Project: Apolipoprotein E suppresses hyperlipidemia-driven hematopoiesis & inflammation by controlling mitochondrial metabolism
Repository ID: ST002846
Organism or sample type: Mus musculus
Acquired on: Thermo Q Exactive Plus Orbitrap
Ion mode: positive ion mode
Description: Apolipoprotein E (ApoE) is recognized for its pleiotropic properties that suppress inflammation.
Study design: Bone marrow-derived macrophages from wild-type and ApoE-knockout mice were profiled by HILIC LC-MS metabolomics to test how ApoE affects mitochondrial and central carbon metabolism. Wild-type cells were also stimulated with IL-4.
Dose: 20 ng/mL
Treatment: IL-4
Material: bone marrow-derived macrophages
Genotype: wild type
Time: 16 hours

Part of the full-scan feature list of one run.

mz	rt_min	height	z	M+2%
147.124	14.82	1.3e5	-	-
692.057	14.82	1.0e5	-	-
169.095	14.82	1.0e5	-	-
130.105	14.82	8.0e4	-	-
175.133	14.82	7.3e4	-	-
84.081	14.85	1.7e6	-	-
654.107	14.85	1.5e6	1	6
229.103	14.85	5.6e5	1	12
147.121	14.85	3.9e5	-	-
245.081	14.85	3.7e5	-	-
286.107	14.85	2.8e5	-	-
130.081	14.85	2.4e5	-	-
147.132	14.85	2.0e5	-	-
251.085	14.85	1.0e5	-	-
130.093	14.85	9.6e4	-	-
211.273	14.85	7.8e4	-	-
191.077	14.87	4.7e5	-	-
207.051	14.87	1.7e5	-	-
800.210	14.87	1.1e5	-	-
149.082	14.87	9.6e4	-	-
369.249	14.90	5.4e5	1	-
556.137	14.90	2.8e5	-	-
130.091	14.90	2.0e5	-	-
147.126	14.90	1.1e5	-	-
389.239	14.90	1.0e5	-	-
130.080	14.90	8.4e4	-	-
293.218	14.90	8.4e4	-	-
147.097	14.90	7.8e4	-	-
84.081	14.93	1.7e6	1	-
147.107	14.93	1.0e6	-	-
147.119	14.93	8.8e5	-	-
147.105	14.93	4.0e5	-	-
147.045	14.93	2.5e5	-	-
130.082	14.93	2.2e5	-	-
147.122	14.93	2.1e5	-	-
130.091	14.93	2.0e5	-	-
147.092	14.93	1.8e5	-	-
483.248	14.93	1.0e5	-	-
148.110	14.96	1.0e6	1	-
147.108	14.96	9.2e5	-	-
657.123	14.96	1.8e5	-	-
147.101	14.96	1.5e5	-	-
171.113	14.96	7.5e4	-	-
635.141	14.99	1.4e6	1	10
68.128	14.99	1.2e6	-	-
68.127	14.99	5.4e5	-	-
651.113	14.99	5.1e5	1	20
307.083	14.99	5.1e5	2	-
759.263	14.99	2.7e5	1	-
147.077	14.99	2.7e5	-	-
68.239	14.99	1.9e5	-	-
258.110	14.99	1.5e5	-	-
216.632	14.99	8.7e4	-	-
130.097	14.99	8.3e4	-	-
101.107	15.01	1.4e5	-	-
147.134	15.04	1.4e5	-	-
68.127	15.07	3.1e5	-	-
162.126	15.07	2.1e5	-	-
669.077	15.07	1.2e5	-	-
243.158	15.07	1.0e5	-	-
673.095	15.07	1.0e5	-	-
147.094	15.07	9.1e4	-	-
130.106	15.07	9.0e4	-	-
147.181	15.10	8.7e4	-	-
382.030	15.10	8.2e4	-	-
129.139	15.13	1.6e5	-	-
337.899	15.13	7.8e4	-	-
183.110	15.15	1.0e5	-	-
191.077	15.18	3.7e5	-	-
186.995	15.18	3.5e5	-	-
163.108	15.18	1.1e5	-	-
158.118	15.21	8.6e4	-	-
202.969	15.24	1.6e5	-	-
262.982	15.24	9.2e4	-	-
775.210	15.29	6.8e5	1	12
147.108	15.29	2.8e5	-	-
467.997	15.29	2.5e5	-	-
797.192	15.29	9.9e4	-	-
347.121	15.29	9.5e4	-	-
251.160	15.32	1.1e5	-	-
331.147	15.35	1.4e5	-	-
83.058	15.38	7.3e4	-	-
631.080	15.41	1.9e5	-	-
519.029	15.41	8.8e4	-	-
484.976	15.43	1.2e6	1	-
506.959	15.43	9.1e5	1	-
522.932	15.43	4.0e5	1	-
523.971	15.43	3.2e5	1	15
547.972	15.43	3.1e5	1	18
301.187	15.43	2.3e5	-	-
563.949	15.43	1.9e5	-	-
564.998	15.43	1.5e5	-	-
727.189	15.43	9.6e4	-	-
569.953	15.43	7.5e4	-	-
528.941	15.46	1.5e5	-	-
190.107	15.46	1.5e5	-	-
422.195	15.49	3.4e5	1	-
544.915	15.49	1.2e5	-	-
445.233	15.49	7.8e4	-	-
351.158	15.52	3.8e5	1	-
